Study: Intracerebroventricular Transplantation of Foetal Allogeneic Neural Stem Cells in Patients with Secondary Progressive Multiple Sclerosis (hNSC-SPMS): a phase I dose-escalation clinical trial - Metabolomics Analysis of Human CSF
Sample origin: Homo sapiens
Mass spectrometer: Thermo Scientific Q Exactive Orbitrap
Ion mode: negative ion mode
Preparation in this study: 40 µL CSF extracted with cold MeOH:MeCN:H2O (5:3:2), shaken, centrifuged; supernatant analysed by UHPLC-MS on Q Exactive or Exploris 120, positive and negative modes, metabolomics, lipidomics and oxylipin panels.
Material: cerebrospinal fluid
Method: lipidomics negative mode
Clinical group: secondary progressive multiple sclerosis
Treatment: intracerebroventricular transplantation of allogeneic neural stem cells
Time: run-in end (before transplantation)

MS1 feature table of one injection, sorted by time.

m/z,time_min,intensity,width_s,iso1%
159.0668,0.41,2.6e4,41,-
374.0147,0.41,2.4e4,4,-
167.0817,0.42,7.3e4,112,-
248.1405,0.42,5.5e4,100,-
145.0972,0.42,5.4e4,13,-
204.1138,0.42,4.9e4,53,-
381.0094,0.42,4.8e4,16,-
234.1247,0.42,4.8e4,69,-
166.0977,0.42,4.3e4,54,-
463.0124,0.42,3.8e4,11,-
249.1357,0.42,3.4e4,34,-
275.1517,0.42,3.3e4,42,-
165.1024,0.42,3.2e4,42,-
263.1516,0.42,2.7e4,48,-
287.1516,0.42,2.4e4,37,-
611.0406,0.42,2.1e4,6,-
242.1760,0.43,7.6e4,6,-
222.1244,0.43,6.8e4,62,-
236.1401,0.43,6.6e4,63,-
299.0064,0.43,6.6e4,22,-
301.0059,0.43,3.3e4,14,-
235.1199,0.43,3.1e4,62,-
152.0819,0.43,2.5e4,54,-
193.1088,0.43,2.4e4,42,-
223.1084,0.43,2.3e4,41,-
264.1356,0.43,2.2e4,41,-
273.1360,0.43,2.2e4,38,-
529.0378,0.44,4.2e4,10,-
203.0933,0.44,3.9e4,45,-
337.2362,0.44,2.4e4,9,-
340.9875,0.44,2.1e4,5,-
252.1353,0.44,2.0e4,48,-
259.0828,0.44,2.0e4,6,-
240.1353,0.44,1.9e4,40,-
173.1036,0.44,5.1e4,11,-
179.0818,0.44,4.6e4,64,-
215.0933,0.44,3.0e4,48,-
134.0348,0.44,2.0e4,47,-
261.1358,0.45,2.9e4,52,-
216.1237,0.45,1.5e4,40,-
188.0823,0.46,4.9e4,44,-
191.0932,0.46,3.3e4,47,-
284.0302,0.46,3.1e4,21,-
367.0283,0.46,1.9e4,11,-
232.1091,0.47,3.0e4,55,-
131.0814,0.47,1.3e4,2,-
176.9801,0.48,2.9e4,9,-
192.9580,0.48,1.8e4,7,-
251.1513,0.48,1.7e4,39,-
156.0558,0.48,1.6e4,41,-
235.1088,0.48,1.4e4,38,-
306.1826,0.48,1.3e4,38,-
232.1201,0.48,1.2e4,38,-
262.0976,0.48,3.0e4,10,-
277.1671,0.48,1.7e4,39,-
195.0771,0.48,1.6e4,49,-
224.1287,0.48,1.5e4,39,-
279.1465,0.48,1.2e4,32,-
176.0822,0.49,7.3e4,57,-
192.1137,0.49,5.1e4,56,-
191.0820,0.49,3.9e4,60,-
165.0772,0.49,1.2e4,5,-
276.1356,0.49,1.2e4,36,-
255.1715,0.49,1.0e4,4,-
262.1022,0.50,3.5e4,10,-
180.0771,0.50,2.2e4,50,-
183.0767,0.50,2.2e4,61,-
136.0505,0.50,2.0e4,44,-
292.1671,0.50,1.7e4,39,-
308.1619,0.50,1.6e4,39,-
184.1084,0.50,1.4e4,38,-
166.0613,0.50,1.4e4,49,-
308.9306,0.50,1.1e4,5,-
161.0823,0.50,1.1e4,4,-
158.0813,0.50,2.0e4,60,-
447.0641,0.50,1.5e4,38,-
286.9342,0.50,1.3e4,18,-
241.0632,0.50,1.2e4,25,-
209.0666,0.51,4.3e4,12,-
324.9255,0.51,1.4e4,5,-
307.9317,0.51,1.1e4,3,-
189.0663,0.51,9.8e3,5,-
150.9878,0.52,6.2e4,7,-
152.9671,0.52,2.3e4,9,-
247.0313,0.52,2.0e4,5,-
310.9312,0.52,1.8e4,6,-
158.0714,0.52,1.5e4,41,-
522.0834,0.52,1.2e4,13,-
258.1249,0.52,1.1e4,35,-
178.9719,0.52,1.1e4,12,-
144.1019,0.52,1.0e4,11,-
225.0616,0.52,7.9e4,9,-
147.0553,0.52,3.1e4,54,-
154.0975,0.52,2.6e4,56,-
326.9262,0.52,2.1e4,7,-
323.9265,0.52,1.5e4,4,-
146.0812,0.52,9.4e3,9,-
226.0613,0.53,1.4e4,5,-
243.1350,0.53,1.1e4,7,-
305.0311,0.54,4.9e4,7,-
242.0378,0.54,3.1e4,7,-
227.0041,0.54,1.8e4,10,-
226.0290,0.54,1.3e4,14,-
276.9918,0.54,1.3e4,11,-
746.1380,0.54,9.0e3,4,-
320.9275,0.55,1.2e4,5,-
159.9748,0.55,1.2e4,4,-
134.0599,0.55,8.7e3,11,-
243.0357,0.56,2.3e4,8,-
143.9904,0.56,1.5e4,44,-
224.1037,0.56,1.3e4,38,-
181.0350,0.56,3.7e4,14,-
204.9399,0.56,1.7e4,38,-
241.1094,0.56,1.5e4,37,-
433.0194,0.57,1.7e4,18,-
257.1406,0.57,9.8e3,3,-
186.0666,0.57,9.2e3,3,-
282.1461,0.58,1.1e4,9,-
135.0440,0.58,1.0e4,5,-
200.1732,0.58,9.5e3,6,-
207.0771,0.58,9.3e3,3,-
169.0861,0.58,8.8e3,8,-
222.0883,0.58,7.8e3,3,-
282.9951,0.59,1.4e4,15,-
290.1624,0.59,8.8e3,4,-
249.1245,0.60,1.3e4,37,-
281.1509,0.60,1.2e4,19,-
524.1353,0.60,9.5e3,8,-
183.1020,0.60,9.0e3,12,-
242.1044,0.60,9.7e3,7,-
293.1623,0.61,1.1e4,9,-
201.9403,0.61,1.1e4,26,-
231.1137,0.61,9.8e3,10,-
173.1175,0.61,9.8e3,3,-
192.0772,0.62,2.6e4,41,-
157.0511,0.62,2.0e4,42,-
242.1509,0.62,8.2e3,4,-
190.0616,0.62,7.9e3,3,-
217.0980,0.63,1.2e4,33,-
265.1309,0.63,1.1e4,6,-
214.1085,0.63,9.2e3,6,-
211.1335,0.63,8.6e3,5,-
221.0666,0.63,8.2e3,2,-
133.0759,0.63,7.4e3,2,-
189.0663,0.63,1.0e4,3,-
221.0929,0.64,9.8e3,2,-
405.0243,0.64,8.2e3,3,-
163.0503,0.64,7.8e3,4,-
171.0192,0.65,1.2e4,35,-
215.1399,0.65,9.6e3,3,-
194.1294,0.65,1.1e4,24,-
229.1190,0.65,9.6e3,11,-
288.1820,0.65,9.0e3,7,-
188.0100,0.65,7.8e3,2,-
291.1467,0.66,1.1e4,22,-
227.0042,0.66,1.1e4,3,-
170.0716,0.66,1.0e4,25,-
277.1560,0.66,9.9e3,7,-
271.1666,0.66,9.7e3,4,-
299.1513,0.66,8.8e3,5,-
230.0933,0.66,8.7e3,5,-
272.1514,0.67,8.0e3,4,-
142.0862,0.68,1.0e4,10,-
200.0930,0.68,8.2e3,19,-
213.1240,0.68,2.2e4,44,-
180.1134,0.68,2.1e4,53,-
218.1043,0.68,1.1e4,3,-
595.1007,0.68,1.0e4,10,-
253.1195,0.68,8.7e3,5,-
158.0352,0.68,7.8e3,9,-
150.0743,0.68,7.6e3,3,-
314.1625,0.68,7.6e3,5,-
324.1931,0.68,7.1e3,3,-
132.0555,0.69,3.2e4,51,-
288.1468,0.69,1.0e4,17,-
277.1308,0.69,9.3e3,3,-
194.0817,0.69,8.7e3,7,-
199.0978,0.69,8.7e3,16,-
230.1299,0.69,8.4e3,4,-
201.1028,0.69,7.2e3,7,-
136.0392,0.69,7.2e3,5,-
163.0504,0.70,9.4e3,6,-
244.1092,0.70,9.4e3,5,-
243.1349,0.70,9.3e3,5,-
187.0618,0.70,8.3e3,10,-
149.0710,0.70,8.8e4,56,-
179.0930,0.70,2.1e4,50,-
133.0508,0.71,1.0e4,4,-
226.1084,0.71,8.9e3,16,-
172.0509,0.71,7.2e3,8,-
182.1009,0.71,6.7e3,5,-
179.0706,0.72,9.5e3,8,-
161.8931,0.72,4.8e4,51,-
165.0773,0.72,1.0e4,29,-
128.0341,0.72,9.8e3,11,-
197.1541,0.72,9.5e3,3,-
187.1081,0.72,8.9e3,6,-
281.1873,0.73,9.2e3,11,-
156.8939,0.74,6.9e4,42,-
142.0400,0.74,1.0e4,14,-
151.0603,0.74,9.7e3,6,-
746.1378,0.74,9.7e3,10,-
172.0872,0.74,8.0e3,6,-
219.0884,0.74,1.2e4,32,-
327.1929,0.74,1.0e4,6,-
149.0597,0.74,8.2e3,3,-
187.0870,0.75,1.7e4,49,-
186.0666,0.75,1.0e4,25,-
211.1336,0.75,8.0e3,6,-
307.1778,0.76,8.8e3,6,-
182.1179,0.76,8.4e3,12,-
276.1467,0.76,8.0e3,3,-
151.0503,0.77,3.9e4,53,-
271.1665,0.77,9.9e3,14,-
130.0861,0.77,8.4e3,3,-
313.1773,0.77,7.1e3,3,-
185.1288,0.77,1.2e4,29,-
272.1408,0.77,1.1e4,14,-
498.0933,0.77,9.7e3,6,-
231.1138,0.77,8.7e3,5,-
129.0545,0.77,8.5e3,14,-
186.0775,0.77,8.4e3,25,-
175.1332,0.77,7.6e3,3,-
150.0663,0.78,1.1e5,45,-
127.0865,0.78,3.9e4,50,-
148.0506,0.78,3.3e4,49,-
203.9042,0.78,1.1e4,31,-
265.1309,0.78,1.1e4,16,-
237.1438,0.78,9.9e3,7,-
299.1514,0.78,9.8e3,4,-
162.8925,0.79,1.1e5,44,-
160.8918,0.79,8.1e4,45,-
159.8929,0.79,7.9e4,44,-
133.0396,0.79,2.4e4,66,-
198.9049,0.79,1.8e4,51,-
146.0812,0.79,1.3e4,28,-
276.1718,0.79,1.2e4,32,-
257.1407,0.79,1.0e4,11,-
187.1082,0.79,8.9e3,2,-
172.0872,0.79,8.8e3,6,-
274.1314,0.79,7.2e3,4,-
190.0978,0.79,7.9e4,71,-
135.0552,0.79,2.9e4,53,-
227.0936,0.79,1.1e4,34,-
179.1182,0.79,1.1e4,15,-
133.0508,0.79,1.0e4,10,-
163.0868,0.80,8.1e4,46,11
165.0660,0.80,4.2e4,55,-
264.9521,0.80,2.3e4,46,-
201.0776,0.80,1.5e4,46,-
185.0824,0.80,1.4e4,46,-
256.1203,0.80,1.3e4,35,-
230.1044,0.80,1.2e4,34,-
320.1982,0.80,1.1e4,18,-
426.0223,0.80,1.1e4,31,-
151.0696,0.80,9.7e3,21,-
207.0771,0.80,8.7e3,2,-
137.0709,0.81,1.1e5,46,-
164.0820,0.81,1.0e5,50,-
196.1085,0.81,3.2e4,50,-
174.0664,0.81,3.1e4,58,-
209.1040,0.81,1.1e4,21,-
218.1045,0.81,1.1e4,6,-
191.1283,0.81,1.0e4,24,-
146.0237,0.81,1.0e4,3,-
188.0924,0.81,9.7e3,5,-
221.0929,0.81,9.7e3,10,-
210.0881,0.81,9.3e3,7,-
150.0744,0.81,9.2e3,7,-
136.0393,0.81,8.9e3,7,-
303.1829,0.81,8.5e3,5,-
177.0855,0.81,8.0e3,4,-
183.0666,0.81,7.8e3,8,-
166.9743,0.81,7.5e3,4,-
171.0668,0.82,2.9e4,45,-
305.1622,0.82,1.0e4,20,-
262.1199,0.82,1.0e4,32,-
301.0603,0.82,8.6e3,4,-
238.9897,0.82,7.7e3,5,-
216.0776,0.82,7.2e3,5,-
228.1141,0.82,1.1e4,25,-
400.9988,0.82,1.0e4,5,-
230.0934,0.82,9.0e3,12,-
216.0887,0.82,8.4e3,5,-
214.1084,0.83,1.1e4,8,-
154.1057,0.83,1.0e4,8,-
246.1357,0.83,9.3e3,5,-
128.0341,0.83,8.6e3,9,-
314.1626,0.83,8.5e3,4,-
212.0932,0.83,8.1e3,5,-
254.8650,0.83,7.8e3,4,-
155.0816,0.84,3.7e4,55,-
189.0775,0.84,2.6e4,47,-
232.1553,0.84,8.4e3,3,-
164.8946,0.84,5.3e4,50,-
207.0772,0.84,8.2e3,2,-
153.1023,0.85,8.8e4,46,-
201.1240,0.85,9.8e3,6,-
324.1933,0.85,9.7e3,7,-
146.0349,0.85,8.4e3,6,-
172.0618,0.85,8.3e3,7,-
316.1780,0.85,7.9e3,3,-
317.1621,0.85,7.8e3,6,-
153.0659,0.86,4.1e4,65,-
145.0510,0.86,1.8e4,37,-
131.0353,0.86,1.4e4,30,-
138.0661,0.86,1.3e4,40,-
189.1239,0.86,1.2e4,20,-
226.1559,0.86,9.3e3,22,-
374.0455,0.86,8.8e3,2,-
204.1237,0.86,8.0e3,5,-
177.0771,0.86,3.4e4,32,-
174.1127,0.86,1.8e4,60,-
201.9038,0.86,1.8e4,47,-
169.0861,0.86,1.0e4,22,-
187.0976,0.86,9.5e3,24,-
189.0663,0.86,8.3e3,4,-
158.8922,0.87,4.5e4,42,-
277.1560,0.87,9.5e3,6,-
285.1359,0.87,8.2e3,10,-
221.0666,0.87,8.1e3,11,-
307.1779,0.87,7.8e3,11,-
182.1009,0.88,9.4e3,17,-
276.1468,0.88,8.2e3,8,-
128.0705,0.88,7.7e3,3,-
226.0287,0.88,7.6e3,4,-
304.1671,0.88,1.0e4,24,-
184.1166,0.88,1.0e4,30,-
214.1084,0.88,9.7e3,10,-
134.0600,0.88,9.1e3,12,-
203.0821,0.88,8.7e3,5,-
162.0188,0.88,8.5e3,5,-
250.8671,0.88,7.5e3,5,-
225.1857,0.89,8.6e3,3,-
509.1189,0.89,7.9e3,11,-
303.1828,0.90,8.5e3,2,-
130.0399,0.91,3.7e4,62,-
225.1604,0.91,1.9e4,38,-
293.1762,0.91,1.4e4,6,-
268.1669,0.91,1.3e4,35,-
308.1982,0.91,9.6e3,6,-
253.1195,0.91,8.4e3,11,-
293.1623,0.91,1.0e4,19,-
179.0706,0.91,8.6e3,11,-
746.1377,0.91,8.1e3,5,-
158.0352,0.91,8.0e3,15,-
244.1554,0.91,6.7e3,2,-
189.9790,0.92,8.4e3,7,-
194.9811,0.92,8.0e3,4,-
255.1716,0.93,1.3e4,31,-
183.0666,0.93,6.9e3,5,-
319.1777,0.93,8.1e3,6,-
201.1240,0.93,8.0e3,10,-
210.0881,0.93,7.6e3,5,-
237.8710,0.94,1.6e4,24,-
173.0823,0.94,1.5e4,43,-
134.0712,0.94,1.2e4,38,-
173.0923,0.94,1.1e4,30,-
272.1408,0.94,9.5e3,13,-
257.1407,0.94,9.2e3,9,-
244.1092,0.94,8.3e3,2,-
190.0616,0.94,7.8e3,3,-
248.0800,0.94,7.4e3,3,-
239.8713,0.95,9.7e3,13,-
203.1185,0.95,9.6e3,5,-
164.0901,0.95,8.0e3,5,-
146.0713,0.95,3.0e4,45,-
250.1197,0.95,2.5e4,46,-
172.0872,0.95,9.2e3,6,-
255.1250,0.95,8.8e3,3,-
182.1179,0.96,1.1e4,16,-
498.0935,0.96,9.1e3,8,-
221.0929,0.97,8.3e3,6,-
433.0189,0.97,8.0e3,6,-
130.0862,0.97,7.7e3,4,-
202.1080,0.97,1.4e4,36,-
201.9403,0.97,8.2e3,2,-
209.0667,0.97,8.1e3,3,-
168.0018,0.97,8.0e3,10,-
277.1560,0.97,7.6e3,5,-
282.1462,0.98,1.0e4,22,-
466.1115,0.98,8.1e3,5,-
324.1931,0.98,7.9e3,8,-
128.0341,0.98,7.5e3,3,-
223.1335,1.00,1.4e4,8,-
299.1514,1.00,1.1e4,10,-
229.1190,1.00,9.8e3,11,-
232.1552,1.00,8.2e3,2,-
272.1511,1.00,8.1e3,8,-
195.1385,1.00,7.6e3,5,-
175.1332,1.00,7.0e3,5,-
247.1452,1.00,7.8e3,7,-
143.0452,1.01,6.0e4,44,-
281.1873,1.01,9.5e3,9,-
301.1445,1.01,8.7e3,7,-
291.1467,1.01,8.7e3,6,-
297.1822,1.01,8.2e3,7,-
255.0548,1.02,1.6e4,7,-
282.1826,1.02,9.1e3,8,-
162.0188,1.03,7.9e3,4,-
